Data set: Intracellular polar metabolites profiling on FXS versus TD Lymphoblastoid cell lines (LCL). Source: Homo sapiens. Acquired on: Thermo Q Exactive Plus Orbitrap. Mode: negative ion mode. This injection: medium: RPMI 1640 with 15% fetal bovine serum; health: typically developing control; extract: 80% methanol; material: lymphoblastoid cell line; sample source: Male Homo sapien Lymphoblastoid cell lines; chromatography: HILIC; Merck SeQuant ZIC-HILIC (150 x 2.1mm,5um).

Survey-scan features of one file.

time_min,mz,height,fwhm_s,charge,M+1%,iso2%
2.02,242.034,4.3e4,6,-,-,-
2.03,251.166,2.0e5,11,1,17,-
2.03,265.109,2.0e5,11,-,-,-
2.03,257.140,9.4e4,16,-,-,-
2.03,234.064,7.6e4,9,-,-,-
2.03,474.235,7.4e4,10,1,25,-
2.03,546.247,6.9e4,10,-,-,-
2.03,490.230,6.4e4,11,-,-,-
2.03,381.229,6.3e4,10,-,-,-
2.03,353.049,6.1e4,7,-,-,-
2.03,447.216,6.0e4,10,-,-,-
2.03,333.208,5.4e4,14,-,-,-
2.03,312.154,4.7e4,13,-,-,-
2.03,338.334,4.2e4,11,-,-,-
2.03,365.197,4.2e4,17,-,-,-
2.05,249.150,2.7e5,10,1,16,-
2.05,197.154,1.6e5,11,-,-,-
2.05,117.018,1.6e5,14,-,-,-
2.05,528.274,9.1e4,13,1,38,-
2.05,235.170,7.8e4,13,-,-,-
2.05,226.073,7.1e4,4,-,-,-
2.05,224.056,7.0e4,9,-,-,-
2.05,323.187,5.3e4,13,-,-,-
2.05,256.192,4.4e4,6,-,-,-
2.05,367.213,4.2e4,19,-,-,-
2.05,869.576,4.0e4,7,-,-,-
2.05,291.161,2.7e5,13,1,20,-
2.05,301.218,1.7e5,10,1,22,-
2.05,409.224,1.4e5,10,-,-,-
2.05,399.239,1.3e5,10,1,23,-
2.05,237.150,1.1e5,10,-,-,-
2.05,530.252,9.6e4,9,-,-,-
2.05,275.166,8.1e4,9,-,-,-
2.05,385.166,7.5e4,11,-,-,-
2.05,378.167,7.1e4,9,-,-,-
2.05,646.615,6.1e4,17,-,-,-
2.05,266.161,4.7e4,9,-,-,-
2.05,383.208,4.7e4,13,-,-,-
2.05,429.214,4.2e4,11,-,-,-
2.07,283.156,3.5e5,13,1,16,-
2.07,185.154,2.8e5,13,-,-,-
2.07,323.150,2.4e5,11,1,21,-
2.07,846.589,2.1e5,32,1,67,-
2.07,362.173,1.8e5,6,-,-,-
2.07,249.126,1.5e5,7,-,-,-
2.07,207.139,1.4e5,13,-,-,-
2.07,299.187,1.3e5,15,-,-,-
2.07,415.235,9.1e4,12,1,29,-
2.07,99.008,8.6e4,20,-,-,-
2.07,425.219,8.2e4,10,-,-,-
2.07,251.142,7.3e4,7,-,-,-
2.07,133.991,6.8e4,10,-,-,-
2.07,268.164,5.0e4,7,-,-,-
2.07,443.230,4.3e4,14,-,-,-
2.07,275.052,4.3e4,7,-,-,-
2.08,239.129,2.2e5,14,-,-,-
2.08,285.208,2.0e5,13,1,25,-
2.08,327.218,1.8e5,14,-,-,-
2.08,413.219,1.0e5,10,-,-,-
2.08,357.221,9.6e4,9,-,-,-
2.08,645.451,7.7e4,20,1,38,-
2.08,227.165,6.9e4,13,-,-,-
2.08,349.203,6.6e4,17,-,-,-
2.08,463.211,6.1e4,10,-,-,-
2.08,235.134,5.7e4,19,-,-,-
2.08,401.161,5.0e4,9,-,-,-
2.09,209.154,3.2e5,11,-,-,-
2.09,821.577,2.1e5,30,1,34,-
2.09,794.556,2.0e5,24,1,42,-
2.09,200.129,1.7e5,10,-,-,-
2.09,285.135,1.5e5,16,-,-,-
2.09,848.603,1.2e5,27,-,-,-
2.09,293.140,1.1e5,14,-,-,-
2.09,183.138,1.0e5,20,-,-,-
2.09,235.082,9.2e4,9,-,-,-
2.09,339.182,8.2e4,19,-,-,-
2.09,167.071,8.1e4,72,-,-,-
2.09,385.225,8.0e4,11,-,-,-
2.09,143.915,6.6e4,19,-,-,-
2.09,365.140,6.3e4,13,-,-,-
2.09,263.129,6.2e4,10,-,-,-
2.09,137.096,5.7e4,13,-,-,-
2.09,301.166,4.8e4,14,-,-,-
2.09,228.018,4.7e4,4,-,-,-
2.09,397.224,4.2e4,16,-,-,-
2.10,500.279,4.8e4,10,-,-,-
2.10,279.136,4.2e4,7,-,-,-
2.12,763.563,3.1e5,20,1,49,-
2.12,616.472,1.7e5,17,1,39,-
2.12,228.160,1.6e5,7,-,-,-
2.12,417.156,1.3e5,8,1,23,-
2.12,213.149,9.9e4,20,-,-,-
2.12,161.060,7.5e4,7,-,-,-
2.12,181.053,7.1e4,6,-,-,-
2.12,181.086,5.8e4,29,-,-,-
2.12,249.032,5.5e4,6,-,-,-
2.12,254.221,4.8e4,62,-,-,-
2.12,243.197,4.3e4,14,-,-,-
2.12,254.031,2.5e5,7,-,-,-
2.12,241.145,1.4e5,19,-,-,-
2.12,599.322,6.3e4,11,-,-,-
2.14,237.113,1.4e5,10,-,-,-
2.14,331.250,1.3e5,19,-,-,-
2.14,744.557,1.2e5,33,1,58,-
2.14,343.177,1.2e5,17,1,22,-
2.14,267.124,8.7e4,17,-,-,-
2.14,498.291,8.4e4,10,1,38,-
2.14,158.071,7.1e4,13,-,-,-
2.14,200.057,6.8e4,13,-,-,-
2.14,229.144,5.5e4,29,-,-,-
2.14,315.146,4.1e4,30,-,-,-
2.15,429.250,4.1e5,11,1,26,-
2.15,255.124,1.6e5,17,-,-,-
2.15,270.208,1.1e5,8,-,-,-
2.15,480.311,1.1e5,10,1,31,-
2.15,482.255,8.8e4,21,-,-,-
2.17,329.234,2.0e5,18,1,20,-
2.17,165.040,1.8e5,13,-,-,-
2.17,227.176,1.4e5,8,-,-,-
2.17,273.135,1.3e5,16,-,-,-
2.17,169.123,1.2e5,27,-,-,-
2.17,195.102,8.8e4,13,-,-,-
2.17,345.229,7.1e4,17,-,-,-
2.17,174.067,6.4e4,11,-,-,-
2.17,204.089,5.6e4,9,-,-,-
2.17,167.057,5.0e4,9,-,-,-
2.17,221.095,3.0e5,7,1,10,-
2.17,289.102,2.9e5,7,1,18,-
2.17,287.223,1.9e5,11,1,22,-
2.17,584.358,6.9e4,11,1,27,-
2.17,270.117,6.5e4,10,-,-,-
2.17,436.202,5.4e4,10,-,-,-
2.17,270.026,5.0e4,7,-,-,-
2.19,223.110,4.2e5,7,1,10,15
2.19,221.082,3.6e5,7,1,15,-
2.19,315.175,3.0e5,6,1,16,-
2.19,199.134,1.2e5,24,-,-,-
2.19,113.060,1.1e5,81,-,-,-
2.19,135.066,8.9e4,16,-,-,-
2.19,160.062,8.5e4,13,-,-,-
2.19,147.030,6.8e4,6,-,-,-
2.19,159.030,6.5e4,9,-,-,-
2.19,156.115,6.4e4,7,-,-,-
2.19,176.082,5.3e4,7,-,-,-
2.19,156.056,4.4e4,6,-,-,-
2.19,271.119,5.9e4,28,-,-,-
2.21,177.091,2.5e5,10,-,-,-
2.21,241.108,1.9e5,19,1,10,-
2.21,182.009,1.6e5,9,-,-,-
2.21,227.129,1.4e5,16,-,-,-
2.21,221.118,1.2e5,7,-,-,-
2.21,173.118,1.1e5,23,-,-,-
2.21,209.045,8.7e4,7,-,-,-
2.21,197.118,8.1e4,14,-,-,-
2.21,209.118,7.5e4,10,-,-,-
2.21,156.110,6.2e4,13,-,-,-
2.21,215.165,5.8e4,9,-,-,-
2.21,119.049,5.6e4,9,-,-,-
2.21,317.161,5.5e4,14,-,-,-
2.21,272.187,4.6e4,12,-,-,-
2.21,282.021,4.5e4,7,-,-,-
2.21,254.177,4.3e4,7,-,-,-
2.22,556.327,7.3e4,12,1,27,-
2.22,256.192,4.8e4,9,-,-,-
2.22,482.757,4.6e4,24,-,-,-
2.24,178.027,2.0e5,7,-,-,-
2.24,473.073,1.0e5,7,1,25,-
2.24,849.607,5.7e4,19,-,-,-
2.24,746.516,5.2e4,7,-,-,-
2.24,125.096,5.1e4,14,-,-,-
2.24,151.039,4.4e4,7,-,-,-
2.24,193.123,4.0e4,7,-,-,-
2.24,239.092,4.0e4,17,-,-,-
2.24,287.198,9.2e4,7,-,-,-
2.26,99.044,3.6e5,10,-,-,-
2.26,343.213,2.0e5,10,1,19,-
2.26,465.146,1.2e5,7,1,22,-
2.26,226.994,1.1e5,6,-,-,-
2.26,223.097,7.9e4,9,-,-,-
2.26,139.075,7.8e4,24,-,-,-
2.26,196.062,6.3e4,11,-,-,-
2.26,273.099,6.0e4,9,-,-,-
2.26,176.046,5.9e4,7,-,-,-
2.26,195.066,5.5e4,7,-,-,-
2.26,122.032,5.1e4,19,-,-,-
2.26,258.029,4.5e4,9,-,-,-
2.26,230.068,4.3e4,17,-,-,-
2.27,323.108,3.0e5,6,1,15,-
2.27,301.159,2.4e5,7,1,14,-
2.27,229.135,1.9e5,7,1,17,-
2.27,343.132,8.2e4,6,-,-,-
2.27,615.233,6.5e4,7,-,-,-
2.29,187.006,4.2e5,9,-,-,-
2.29,233.093,4.5e4,9,-,-,-
2.29,303.109,4.4e4,13,-,-,-
2.29,370.108,4.2e4,7,-,-,-
2.31,226.181,1.1e5,7,1,12,-
2.31,258.171,1.0e5,6,-,-,-
2.31,165.019,5.5e4,52,-,-,-
2.31,99.925,4.3e4,7,-,-,-
2.31,227.048,4.7e4,6,-,-,-
2.33,163.076,1.3e5,17,-,-,-
2.33,185.118,1.1e5,39,-,-,-
2.33,448.308,9.2e4,9,1,27,-
2.33,243.124,7.7e4,25,-,-,-
2.33,420.178,7.6e4,7,1,25,-
2.33,165.091,5.4e4,19,-,-,-
2.33,362.189,5.3e4,9,2,58,-
2.33,137.096,4.4e4,7,-,-,-
2.33,317.197,4.0e4,23,-,-,-
2.33,263.114,4.0e4,7,-,-,-
2.34,415.141,1.6e5,7,1,24,-
2.34,229.108,1.4e5,13,-,-,-
2.34,391.286,1.2e5,9,1,29,-
2.34,335.223,4.0e4,10,-,-,-
2.36,142.099,1.2e5,7,-,-,-
2.36,237.090,1.1e5,11,-,-,-
2.36,209.082,9.3e4,7,-,-,-
2.36,179.057,8.6e4,9,-,-,-
2.36,239.105,8.6e4,16,-,-,-
2.36,151.062,8.3e4,9,-,-,-
2.36,418.042,7.9e4,9,-,-,-
2.36,159.102,7.6e4,22,-,-,-
2.36,84.027,7.2e4,9,-,-,-
2.36,104.024,6.8e4,16,-,-,-
2.36,285.208,1.1e5,7,1,16,-
2.36,514.285,5.0e4,9,-,-,-
2.38,188.038,4.2e5,7,1,18,-
2.38,182.049,2.4e5,7,-,-,-
2.38,357.156,8.6e4,10,-,-,-
2.38,111.044,6.4e4,113,-,-,-
2.38,281.104,4.1e4,13,-,-,-
2.39,261.098,4.6e4,7,-,-,-
2.41,141.091,2.6e5,144,-,-,-
2.41,127.075,2.0e5,13,-,-,-
2.41,213.077,1.9e5,17,-,-,-
2.41,187.133,1.7e5,9,-,-,-
2.41,182.045,1.6e5,6,-,-,-
2.41,229.072,1.3e5,6,-,-,-
2.41,301.202,7.5e4,27,-,-,-
2.41,243.088,7.4e4,11,-,-,-
2.41,193.086,6.3e4,11,-,-,-
2.41,175.097,6.1e4,7,-,-,-
2.41,206.163,5.9e4,10,-,-,-
2.41,436.173,5.2e4,6,-,-,-
2.41,255.114,5.1e4,7,-,-,-
2.41,245.140,4.7e4,14,-,-,-
2.41,275.114,4.5e4,10,-,-,-
2.41,301.121,4.2e5,5,1,15,-
2.41,231.087,1.7e5,7,-,-,-
2.41,602.267,1.7e5,6,-,-,-
2.41,583.269,1.4e5,4,1,34,-
2.41,431.229,1.4e5,5,1,20,-
2.41,387.167,6.8e4,7,-,-,-
2.43,187.097,4.1e5,7,-,-,-
2.43,215.092,2.3e5,9,-,-,-
2.43,199.097,2.2e5,9,-,-,-
2.43,197.049,2.0e5,7,-,-,-
2.43,183.102,1.9e5,19,-,-,-
2.43,360.130,1.7e5,6,1,17,-
2.43,227.092,1.5e5,6,-,-,-
2.43,201.113,1.4e5,22,-,-,-
2.43,169.086,1.4e5,47,-,-,-
2.43,381.117,1.2e5,5,-,-,-
2.43,145.086,1.1e5,11,-,-,-
2.43,151.076,1.1e5,9,-,-,-
2.43,197.082,1.0e5,10,-,-,-
2.43,257.103,9.5e4,8,-,-,-
2.43,271.192,9.4e4,5,-,-,-
2.43,358.151,9.1e4,4,-,-,-
2.43,371.172,8.4e4,6,-,-,-
2.43,154.086,7.9e4,334,-,-,-
2.43,256.156,7.7e4,5,-,-,-
2.43,247.083,7.2e4,6,-,-,-
2.43,259.119,6.9e4,22,-,-,-
2.43,412.181,6.4e4,5,-,-,-
2.43,303.218,6.3e4,6,-,-,-
2.43,347.244,5.0e4,11,-,-,-
2.43,300.158,4.9e4,3,-,-,-
2.43,287.114,4.8e4,7,-,-,-
2.43,225.077,4.6e4,6,-,-,-
2.43,244.156,4.2e4,6,-,-,-
2.43,347.136,4.0e4,6,-,-,-
2.43,323.107,3.1e5,5,1,21,-
2.43,262.579,3.0e5,4,2,34,-
2.43,319.117,2.6e5,6,1,17,-
2.43,315.182,2.1e5,5,1,21,-
2.43,267.051,1.5e5,4,-,-,-
2.43,289.094,1.3e5,5,-,-,-
2.43,289.120,1.3e5,4,-,-,-
2.43,232.024,1.2e5,4,-,-,-
2.43,601.324,9.0e4,6,-,-,-
2.43,299.186,8.0e4,6,-,-,-
2.43,289.130,7.8e4,6,-,-,-
2.43,359.208,7.5e4,8,-,-,-
2.43,357.192,6.7e4,7,-,-,-
2.43,279.081,6.6e4,4,-,-,-
2.43,417.213,6.6e4,6,-,-,-
2.43,237.077,5.9e4,11,-,-,-
2.43,277.613,5.6e4,4,-,-,-
2.43,595.277,5.5e4,6,-,-,-
2.43,275.150,5.1e4,11,-,-,-
2.43,535.267,4.6e4,7,1,46,-
2.43,347.172,4.2e4,10,-,-,-
2.45,112.984,4.2e5,11,-,-,-
2.45,313.130,3.6e5,5,1,14,-
2.45,202.108,3.0e5,7,-,-,-
2.45,178.026,2.9e5,19,-,-,-
2.45,155.071,2.6e5,11,-,-,-
2.45,214.145,2.2e5,6,-,-,-
2.45,604.266,2.1e5,6,1,19,-
2.45,199.007,1.9e5,12,-,-,-
2.45,192.048,1.8e5,6,-,-,-
2.45,236.093,1.7e5,4,-,-,-
2.45,199.061,1.5e5,14,-,-,-
2.45,257.176,1.3e5,4,-,-,-
2.45,154.063,1.2e5,9,-,-,-
2.45,245.103,9.7e4,23,-,-,-
2.45,158.072,8.6e4,6,-,-,-
2.45,199.073,8.5e4,6,-,-,-
2.45,301.166,7.4e4,5,-,-,-
2.45,99.080,7.4e4,173,-,-,-
2.45,345.156,6.9e4,7,-,-,-
2.45,269.116,4.9e4,4,-,-,-
2.45,277.130,4.7e4,6,-,-,-
2.45,222.078,4.7e4,3,-,-,-
2.45,303.145,4.6e4,9,-,-,-
2.45,291.146,4.5e4,7,-,-,-
2.45,240.100,4.1e4,7,-,-,-
2.46,283.119,3.1e5,8,1,16,-
2.46,524.208,1.7e5,4,1,23,-
2.46,261.135,1.1e5,6,-,-,-
2.46,619.258,7.4e4,6,1,46,-
2.46,542.219,7.2e4,6,1,27,-
2.46,254.698,6.8e4,5,-,-,-
2.46,311.114,6.2e4,10,-,-,-
2.46,554.219,5.7e4,6,-,-,-
2.48,146.024,1.3e5,16,-,-,-
2.48,146.060,7.9e4,207,-,-,-
2.48,203.002,6.7e4,9,-,-,-
2.48,125.060,6.5e4,72,-,-,-
2.48,217.072,6.2e4,9,-,-,-
2.48,97.065,4.9e4,17,-,-,-
2.50,299.114,1.6e5,15,1,19,-
2.50,174.022,4.8e4,10,-,-,-
2.53,201.077,2.7e5,30,-,-,-
2.53,196.010,7.6e4,9,-,-,-
2.53,243.160,4.8e4,14,-,-,-
2.55,172.991,1.4e5,9,-,-,-
2.55,211.061,1.4e5,9,-,-,-
2.55,215.056,8.8e4,12,-,-,-
2.55,125.096,4.8e4,7,-,-,-
2.55,157.116,4.2e4,9,-,-,-
2.55,74.992,4.0e4,12,-,-,-
2.57,134.006,7.5e4,12,-,-,-
2.60,180.033,2.5e5,13,-,-,-
2.60,138.019,8.1e4,20,-,-,-
2.60,135.049,4.3e4,6,-,-,-
2.62,136.862,7.1e4,52,-,-,-
2.62,144.975,4.1e4,20,-,-,-
2.65,179.011,7.3e4,10,-,-,-
2.65,241.120,5.2e4,35,1,9,-
2.65,99.008,4.1e4,33,-,-,-
2.67,187.061,2.8e5,30,-,-,-
2.67,214.073,1.3e5,22,-,-,-
2.67,203.093,1.2e5,78,-,-,-
2.69,127.039,5.6e4,33,-,-,-
2.69,142.040,5.6e4,19,-,-,-
2.72,91.021,3.1e5,19,-,-,-
2.72,131.070,2.0e5,32,-,-,-
2.72,126.904,4.8e4,28,-,-,-
2.74,116.071,5.8e4,104,-,-,-
2.74,151.076,5.7e4,22,-,-,-
2.74,90.970,5.6e4,99,-,-,-
2.74,139.062,4.0e4,23,-,-,-
2.77,135.019,8.1e4,71,-,-,-
2.77,148.062,5.6e4,32,-,-,-
2.77,130.050,4.7e4,61,-,-,-
2.77,109.003,4.6e4,20,-,-,-
2.77,139.014,4.0e4,12,-,-,-
2.79,97.003,8.1e4,45,-,-,-
2.79,94.040,6.5e4,16,-,-,-
2.79,218.068,5.0e4,25,-,-,-
2.79,201.089,4.5e4,16,-,-,-
2.79,101.034,4.0e4,13,-,-,-
2.82,454.318,5.7e4,27,1,25,-
2.84,90.026,4.3e4,28,-,-,-
2.84,193.123,4.0e4,9,-,-,-
2.86,199.073,6.4e4,32,-,-,-
2.86,155.035,6.3e4,14,-,-,-
2.86,123.030,5.4e4,46,-,-,-
2.86,172.070,5.0e4,19,-,-,-
2.86,266.116,4.7e4,19,-,-,-
2.86,187.081,4.7e4,17,-,-,-
2.86,139.006,4.5e4,39,-,-,-
2.86,204.124,4.1e4,10,-,-,-
2.86,210.048,4.1e4,17,-,-,-
2.86,139.975,4.0e4,25,-,-,-
2.89,188.986,1.3e5,9,-,-,-
2.89,185.046,6.7e4,68,-,-,-
